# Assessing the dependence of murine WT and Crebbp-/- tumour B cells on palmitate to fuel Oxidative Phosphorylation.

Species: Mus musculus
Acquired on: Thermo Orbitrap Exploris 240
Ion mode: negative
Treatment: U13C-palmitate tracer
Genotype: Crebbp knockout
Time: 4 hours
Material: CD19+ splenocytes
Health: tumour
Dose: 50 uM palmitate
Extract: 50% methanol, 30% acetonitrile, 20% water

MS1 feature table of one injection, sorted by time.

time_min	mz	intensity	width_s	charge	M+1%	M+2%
9.25	806.754	2.0e5	14	-	-	-
9.25	140.025	1.6e5	168	-	-	-
9.25	588.858	1.1e5	14	-	-	-
9.25	793.799	8.7e4	15	-	-	-
9.25	187.107	5.8e4	58	-	-	-
9.26	182.964	3.7e5	5	-	-	-
9.26	298.858	2.6e5	17	-	-	-
9.26	96.983	1.7e5	8	-	-	-
9.26	708.776	1.4e5	14	-	-	-
9.26	165.058	9.7e4	10	-	-	-
9.26	842.787	8.7e4	13	-	-	-
9.26	495.867	6.8e4	16	-	-	-
9.26	130.087	6.2e4	4	-	-	-
9.28	137.028	3.2e5	4	-	-	-
9.28	259.022	1.8e5	19	-	-	-
9.28	514.827	1.7e5	21	-	-	-
9.28	634.745	1.0e5	9	-	-	-
9.28	852.282	5.5e4	9	-	-	-
9.28	214.135	4.4e4	27	-	-	-
9.28	751.819	4.3e4	12	-	-	-
9.29	356.999	1.2e5	9	-	-	-
9.29	816.302	9.6e4	13	-	-	-
9.29	722.778	6.6e4	20	-	-	-
9.29	182.046	5.3e4	58	-	-	-
9.29	113.061	4.8e4	8	-	-	-
9.29	636.796	4.3e4	17	-	-	-
9.29	847.832	4.1e4	17	-	-	-
9.29	145.051	3.8e4	102	-	-	-
9.31	98.025	4.1e5	19	-	-	-
9.31	230.991	2.5e5	11	-	-	-
9.31	231.995	7.9e4	8	-	-	-
9.31	119.017	6.3e4	9	-	-	-
9.31	73.021	5.2e4	9	-	-	-
9.31	817.744	5.1e4	13	-	-	-
9.31	199.170	5.1e4	43	-	-	-
9.31	854.759	4.6e4	11	-	-	-
9.32	116.007	2.3e5	8	-	-	-
9.32	804.792	1.4e5	16	-	-	-
9.32	72.017	8.2e4	7	-	-	-
9.32	797.942	7.8e4	18	-	-	-
9.32	805.772	7.3e4	15	-	-	-
9.32	234.001	7.1e4	11	-	-	-
9.32	72.993	6.3e4	17	-	-	-
9.32	187.061	6.1e4	338	-	-	-
9.32	158.127	5.7e4	19	-	-	-
9.32	277.028	5.1e4	6	-	-	-
9.32	142.051	5.0e4	20	-	-	-
9.32	820.755	5.0e4	17	-	-	-
9.32	275.022	4.9e4	5	-	-	-
9.32	554.779	4.3e4	18	-	-	-
9.32	211.010	4.2e4	79	-	-	-
9.32	827.292	4.2e4	13	-	-	-
9.32	756.783	3.9e4	15	-	-	-
9.34	117.010	3.4e5	8	-	-	-
9.34	74.025	2.4e5	24	-	-	-
9.34	89.024	2.3e5	5	-	-	-
9.34	232.998	8.6e4	11	-	-	-
9.34	238.977	7.2e4	9	-	-	-
9.34	750.733	6.3e4	17	-	-	-
9.34	100.004	6.2e4	173	-	-	-
9.34	749.856	5.3e4	18	-	-	-
9.35	71.014	2.5e5	14	-	-	-
9.35	706.814	2.4e5	22	-	-	-
9.35	178.884	2.1e5	4	-	-	-
9.35	118.014	1.8e5	8	-	-	-
9.35	133.011	6.9e4	7	-	-	-
9.35	127.015	6.6e4	51	-	-	-
9.35	133.018	6.5e4	6	-	-	-
9.37	510.859	7.0e5	27	-	-	-
9.37	608.836	4.4e5	24	-	-	-
9.37	510.847	2.3e5	30	-	-	-
9.37	102.038	8.5e4	29	-	-	-
9.37	836.961	6.5e4	7	-	-	-
9.37	766.332	5.6e4	10	-	-	-
9.37	628.792	5.3e4	15	-	-	-
9.37	641.007	4.7e4	6	-	-	-
9.38	135.093	5.3e5	8	-	-	-
9.38	135.030	2.9e5	4	-	-	-
9.38	730.759	1.3e5	22	-	-	-
9.38	738.984	1.2e5	7	-	-	-
9.38	165.058	1.0e5	9	-	-	-
9.38	543.030	8.7e4	6	-	-	-
9.38	165.021	5.2e4	15	-	-	-
9.38	633.764	4.6e4	6	-	-	-
9.38	726.769	4.3e4	13	3	167	-
9.38	729.119	3.9e4	5	-	-	-
9.40	629.135	2.5e5	7	1	29	44
9.40	767.774	5.9e4	11	-	-	-
9.40	669.797	5.3e4	18	-	-	-
9.40	816.763	4.2e4	16	-	-	-
9.42	601.988	3.5e5	30	-	-	-
9.42	140.012	3.5e5	4	-	-	-
9.42	101.043	1.1e5	451	-	-	-
9.42	699.965	9.8e4	20	-	-	-
9.42	608.823	5.8e4	29	-	-	-
9.42	780.729	4.4e4	7	-	-	-
9.42	296.895	4.4e4	41	-	-	-
9.42	511.847	4.4e4	22	-	-	-
9.42	97.029	4.1e4	13	-	-	-
9.43	632.782	2.3e5	27	-	-	-
9.43	612.803	8.2e4	10	-	-	-
9.43	266.968	7.3e4	6	-	-	-
9.43	768.756	4.5e4	16	-	-	-
9.45	98.025	3.8e5	6	-	-	-
9.45	412.870	2.4e5	44	-	-	-
9.45	168.991	1.5e5	6	-	-	-
9.45	512.843	5.4e4	9	-	-	-
9.45	839.265	4.3e4	6	-	-	-
9.46	96.960	2.9e5	11	-	-	-
9.46	624.800	1.5e5	26	-	-	-
9.46	828.735	8.1e4	18	-	-	-
9.46	480.982	5.0e4	12	-	-	-
9.46	779.747	4.7e4	15	-	-	-
9.46	402.968	4.6e4	13	-	-	-
9.48	718.786	6.2e4	18	-	-	-
9.48	312.977	6.1e4	9	-	-	-
9.48	336.886	5.2e4	7	-	-	-
9.48	598.786	4.4e4	19	-	-	-
9.48	505.015	4.2e4	26	-	-	-
9.48	423.022	3.9e4	6	-	-	-
9.49	432.856	2.9e5	32	-	-	-
9.49	458.853	9.8e4	28	-	-	-
9.49	535.037	9.4e4	8	-	-	-
9.49	572.790	8.9e4	25	-	-	-
9.49	436.828	8.1e4	24	-	-	-
9.51	96.968	1.3e5	12	-	-	-
9.51	304.992	1.3e5	12	-	-	-
9.51	728.797	8.8e4	19	-	-	-
9.51	426.914	4.4e4	16	-	-	-
9.52	135.093	4.6e5	8	-	-	-
9.52	504.011	4.2e5	33	-	-	-
9.52	197.895	3.6e5	15	-	-	-
9.52	178.884	2.6e5	8	-	-	-
9.52	194.900	1.7e5	16	-	-	-
9.52	198.893	1.3e5	4	-	-	-
9.52	116.929	1.1e5	5	-	-	-
9.52	210.992	1.0e5	497	-	-	-
9.52	152.986	8.1e4	7	-	-	-
9.52	387.010	5.4e4	16	-	-	-
9.52	414.886	5.2e4	32	-	-	-
9.52	752.741	4.2e4	19	-	-	-
9.52	455.924	4.2e4	27	-	-	-
9.52	666.757	3.9e4	23	-	-	-
9.54	406.034	2.4e5	58	1	11	-
9.54	96.977	5.7e4	6	-	-	-
9.54	819.925	5.3e4	27	-	-	-
9.54	304.982	4.7e4	20	-	-	-
9.54	826.772	3.9e4	17	-	-	-
9.55	630.819	1.5e5	23	-	-	-
9.55	552.803	5.7e4	23	-	-	-
9.55	307.007	4.0e4	39	-	-	-
9.57	91.022	5.1e5	166	-	-	-
9.57	282.020	1.5e5	9	2	30	-
9.57	526.823	1.1e5	29	-	-	-
9.57	428.856	1.1e5	19	-	-	-
9.57	289.033	6.4e4	13	-	-	-
9.57	225.999	4.7e4	11	-	-	-
9.59	663.025	2.2e5	7	1	33	18
9.59	761.002	9.1e4	7	1	31	-
9.59	782.984	9.0e4	7	-	-	-
9.59	623.971	8.4e4	44	-	-	-
9.59	685.007	7.9e4	8	-	-	-
9.60	534.805	2.9e5	26	-	-	-
9.60	330.879	6.3e4	24	-	-	-
9.60	378.886	4.8e4	42	-	-	-
9.62	135.030	5.2e5	16	-	-	-
9.62	532.841	1.9e5	25	-	-	-
9.62	314.893	1.1e5	41	-	-	-
9.62	330.870	9.2e4	71	-	-	-
9.62	289.115	6.7e4	7	-	-	-
9.62	518.820	6.0e4	17	-	-	-
9.62	195.992	4.2e4	8	-	-	-
9.62	643.944	4.0e4	32	-	-	-
9.63	428.847	9.7e4	31	-	-	-
9.63	721.948	7.9e4	22	-	-	-
9.63	532.828	7.8e4	21	-	-	-
9.63	236.984	7.5e4	36	-	-	-
9.63	136.991	7.4e4	64	-	-	-
9.65	474.813	1.4e5	19	-	-	-
9.65	423.161	6.7e4	39	-	-	-
9.65	646.783	3.9e4	21	-	-	-
9.66	454.838	1.6e5	45	-	-	-
9.66	325.184	6.0e4	65	-	-	-
9.66	426.013	6.0e4	8	-	-	-
9.66	185.155	4.4e4	72	-	-	-
9.68	216.928	6.0e5	100	-	-	-
9.68	73.030	4.8e5	93	-	-	-
9.68	198.918	2.1e5	100	-	-	-
9.68	74.025	1.7e5	7	-	-	-
9.68	525.993	9.5e4	51	-	-	-
9.69	598.949	1.6e5	9	-	-	-
9.69	434.864	1.5e5	50	-	-	-
9.69	655.982	6.0e4	7	-	-	-
9.69	175.036	3.9e4	8	-	-	-
9.71	135.093	4.5e5	10	-	-	-
9.71	460.028	3.0e5	8	1	9	-
9.71	620.931	7.0e4	10	-	-	-
9.71	82.049	5.0e4	134	-	-	-
9.72	558.005	1.1e5	8	-	-	-
9.72	542.928	6.5e4	14	-	-	-
9.72	425.080	5.6e4	7	-	-	-
9.72	677.964	4.8e4	7	-	-	-
9.74	98.025	4.0e5	562	-	-	-
9.74	259.013	6.8e4	23	-	-	-
9.74	522.954	5.4e4	7	-	-	-
9.74	579.986	5.1e4	7	-	-	-
9.74	482.009	4.1e4	7	-	-	-
9.76	393.011	1.3e5	10	-	-	-
9.76	480.972	4.6e4	12	-	-	-
9.76	450.829	4.4e4	55	-	-	-
9.76	163.015	3.9e4	54	-	-	-
9.77	255.913	9.0e4	40	-	-	-
9.77	739.889	7.9e4	11	-	-	-
9.77	264.474	6.3e4	20	-	-	-
9.77	837.866	5.0e4	14	-	-	-
9.77	508.997	4.4e4	14	-	-	-
9.79	723.910	2.3e5	19	1	36	25
9.79	165.058	9.9e4	53	-	-	-
9.79	198.992	6.5e4	42	-	-	-
9.80	263.475	5.0e5	18	2	19	-
9.80	701.943	2.2e5	14	1	14	-
9.80	356.999	1.4e5	8	-	-	-
9.80	543.935	1.0e5	15	-	-	-
9.80	645.922	8.3e4	15	-	-	-
9.80	516.973	6.6e4	11	2	42	-
9.80	312.464	6.3e4	11	-	-	-
9.82	259.022	1.9e5	8	-	-	-
9.82	641.912	7.7e4	20	-	-	-
9.82	565.961	6.9e4	8	-	-	-
9.82	821.900	5.7e4	13	-	-	-
9.82	308.978	5.2e4	10	-	-	-
9.82	843.869	4.2e4	27	-	-	-
9.82	280.910	4.2e4	62	-	-	-
9.82	172.993	4.1e4	67	-	-	-
9.83	625.935	3.1e5	20	1	29	17
9.83	625.948	2.7e5	15	1	15	-
9.83	74.025	1.9e5	8	-	-	-
9.83	527.970	1.6e5	20	-	-	-
9.83	723.926	1.4e5	16	-	-	-
9.83	194.901	1.2e5	4	-	-	-
9.83	545.968	7.8e4	22	-	-	-
9.83	311.169	6.6e4	69	-	-	-
9.83	815.053	4.8e4	16	-	-	-
9.85	184.986	5.4e5	7	1	6	-
9.85	352.890	1.7e5	39	-	-	-
9.85	647.916	8.9e4	34	-	-	-
9.85	282.963	6.9e4	7	-	-	-
9.85	409.145	6.4e4	38	-	-	-
9.85	821.889	6.4e4	16	-	-	-
9.85	506.008	5.6e4	11	-	-	-
9.85	674.927	5.5e4	7	-	-	-
9.85	549.940	5.3e4	34	-	-	-
9.86	236.903	4.6e5	40	-	-	-
9.86	394.846	2.5e5	30	-	-	-
9.86	168.981	2.4e5	13	-	-	-
9.86	652.047	8.7e4	8	-	-	-
9.86	296.869	6.3e4	25	-	-	-
9.86	262.963	5.1e4	6	-	-	-
9.86	840.045	4.3e4	9	-	-	-
9.88	742.069	1.3e5	10	1	32	-
9.88	745.891	8.4e4	27	1	35	-
9.88	256.910	6.3e4	53	-	-	-
9.88	342.929	5.5e4	6	-	-	-
9.88	272.923	4.7e4	65	-	-	-
9.88	118.999	4.6e4	46	-	-	-
9.90	325.520	5.3e4	7	-	-	-
9.90	358.887	5.2e4	49	-	-	-
9.90	303.083	4.3e4	6	-	-	-
9.91	135.093	4.5e5	247	-	-	-
9.93	392.857	6.8e4	19	-	-	-
9.94	314.880	4.6e5	36	-	-	-
9.94	332.891	6.9e4	18	-	-	-
9.94	374.847	5.9e4	15	-	-	-
9.96	315.880	5.0e4	22	-	-	-
9.97	272.883	6.5e5	7	-	-	-
9.97	296.820	5.7e5	6	-	-	-
9.97	195.906	5.1e5	5	-	-	-
9.97	178.884	4.0e5	5	-	-	-
9.97	354.838	2.9e5	4	-	-	-
9.97	352.849	2.8e5	4	-	-	-
9.97	275.872	2.3e5	6	-	-	-
9.97	117.929	2.1e5	6	-	-	-
9.97	198.893	1.8e5	5	-	-	-
9.97	192.911	1.8e5	6	-	-	-
9.97	273.883	1.4e5	6	-	-	-
9.97	350.860	1.3e5	6	-	-	-
9.97	118.918	5.8e4	10	-	-	-
10.00	174.937	6.4e5	4	-	-	-
10.00	126.905	6.3e4	187	-	-	-
10.00	232.902	4.4e4	62	-	-	-
10.00	256.917	3.9e4	46	-	-	-
10.02	98.967	1.4e5	313	-	-	-
10.02	456.846	4.3e4	27	-	-	-
10.04	597.965	3.9e4	14	-	-	-
10.05	402.011	6.3e5	10	1	15	6
10.05	356.861	1.0e5	53	-	-	-
10.07	387.044	1.8e5	7	-	-	-
10.07	236.893	7.9e4	13	-	-	-
10.07	499.988	7.8e4	12	-	-	-
10.08	387.035	4.8e5	7	1	15	-
10.08	289.068	4.1e5	8	1	11	-
10.08	271.057	1.1e5	8	-	-	-
10.08	350.892	9.0e4	32	-	-	-
10.08	196.923	8.0e4	7	-	-	-
10.08	332.881	7.6e4	28	-	-	-
10.08	314.871	4.6e4	14	-	-	-
10.11	116.929	6.3e5	4	-	-	-
10.11	272.883	3.5e5	4	-	-	-
10.11	197.895	3.2e5	4	-	-	-
10.11	195.906	2.7e5	4	-	-	-
10.11	196.885	1.9e5	4	-	-	-
10.11	178.884	1.6e5	4	-	-	-
10.11	275.872	1.2e5	5	-	-	-
10.14	236.023	9.7e4	8	-	-	-
10.16	180.981	5.5e4	41	-	-	-
10.18	744.084	5.2e4	9	-	-	-
10.18	314.961	4.1e4	36	-	-	-
10.19	209.030	2.3e5	59	-	-	-
10.19	234.914	1.9e5	16	-	-	-
10.19	313.004	1.2e5	58	-	-	-
10.19	371.538	4.4e4	8	-	-	-
10.21	588.075	2.3e5	9	1	22	-
10.21	216.916	9.1e4	34	-	-	-
10.21	136.962	8.7e4	174	-	-	-
10.21	232.893	8.0e4	100	-	-	-
10.22	88.988	3.0e5	9	-	-	-
10.22	252.924	2.6e5	16	-	-	-
10.22	611.145	1.2e5	9	1	25	-
10.22	312.891	1.2e5	12	-	-	-
10.22	186.965	5.3e4	8	-	-	-
10.22	353.004	4.5e4	6	-	-	-
10.22	305.069	4.0e4	8	-	-	-
10.24	238.910	1.2e5	35	-	-	-
10.24	428.016	1.2e5	82	-	-	-
10.24	330.902	9.7e4	12	-	-	-
10.24	228.921	8.2e4	9	-	-	-
10.24	276.895	6.3e4	126	-	-	-
10.24	348.912	4.6e4	9	-	-	-
10.25	165.041	3.4e5	144	-	-	-
10.25	336.888	1.4e5	46	-	-	-
10.25	200.986	9.9e4	50	-	-	-
10.25	358.869	4.1e4	25	-	-	-
10.27	138.971	3.7e5	8	-	-	-
10.27	294.906	4.1e4	102	-	-	-
10.29	166.975	1.9e5	7	-	-	-
10.29	244.952	7.1e4	6	-	-	-
10.29	390.981	5.2e4	25	-	-	-
10.30	176.926	5.0e4	6	-	-	-
10.32	252.915	3.0e5	22	-	-	-
10.32	264.942	2.6e5	7	-	-	-
10.32	247.057	6.2e4	10	-	-	-
10.32	350.900	4.8e4	60	-	-	-
10.33	272.883	5.7e5	6	-	-	-
10.33	272.914	2.4e5	13	-	-	-
10.33	350.860	1.5e5	6	-	-	-
10.33	192.911	1.3e5	7	-	-	-
10.33	273.883	1.1e5	4	-	-	-
10.33	117.929	9.7e4	11	-	-	-
10.33	175.937	8.1e4	16	-	-	-
10.33	330.892	7.7e4	39	-	-	-
10.33	354.838	5.6e4	6	-	-	-
10.33	454.829	4.0e4	10	-	-	-
10.35	254.904	5.0e5	14	-	-	-
10.35	98.956	3.8e5	12	-	-	-
10.35	175.016	2.9e5	3	-	-	-
10.35	308.048	2.4e5	10	-	-	-
10.35	197.895	2.2e5	6	-	-	-
10.35	195.927	8.0e4	7	-	-	-
10.35	238.901	7.7e4	8	-	-	-
10.35	118.942	7.3e4	9	-	-	-
10.35	98.964	6.9e4	9	-	-	-
10.35	334.870	6.1e4	7	-	-	-
10.35	176.917	5.8e4	5	-	-	-
10.35	412.860	5.2e4	9	-	-	-
10.35	256.900	4.3e4	12	-	-	-
10.36	196.923	4.3e5	7	-	-	-
10.36	195.906	4.0e5	6	-	-	-
10.36	216.919	3.4e5	10	-	-	-
10.36	216.909	3.1e5	6	-	-	-
10.36	177.023	2.3e5	4	-	-	-
10.36	314.896	1.9e5	8	-	-	-
10.36	178.884	1.2e5	6	-	-	-
10.36	282.953	7.3e4	11	-	-	-
10.36	97.960	7.0e4	10	-	-	-
10.36	406.025	5.8e4	12	-	-	-
10.36	336.868	4.6e4	7	-	-	-
10.36	406.015	4.4e4	5	-	-	-
10.36	525.983	4.3e4	13	-	-	-
10.38	176.019	3.6e5	4	-	-	-
10.38	336.878	9.0e4	10	-	-	-
10.38	288.987	6.4e4	17	-	-	-
10.38	428.006	6.0e4	12	-	-	-
10.38	232.884	5.5e4	9	-	-	-
10.38	330.861	4.2e4	10	-	-	-
10.39	434.852	7.0e4	49	-	-	-
10.41	270.925	3.4e5	26	-	-	-
10.41	86.033	1.3e5	7	-	-	-
10.41	133.033	9.6e4	7	-	-	-
10.43	129.019	6.5e5	9	-	-	-
10.43	176.019	6.3e5	6	-	-	-
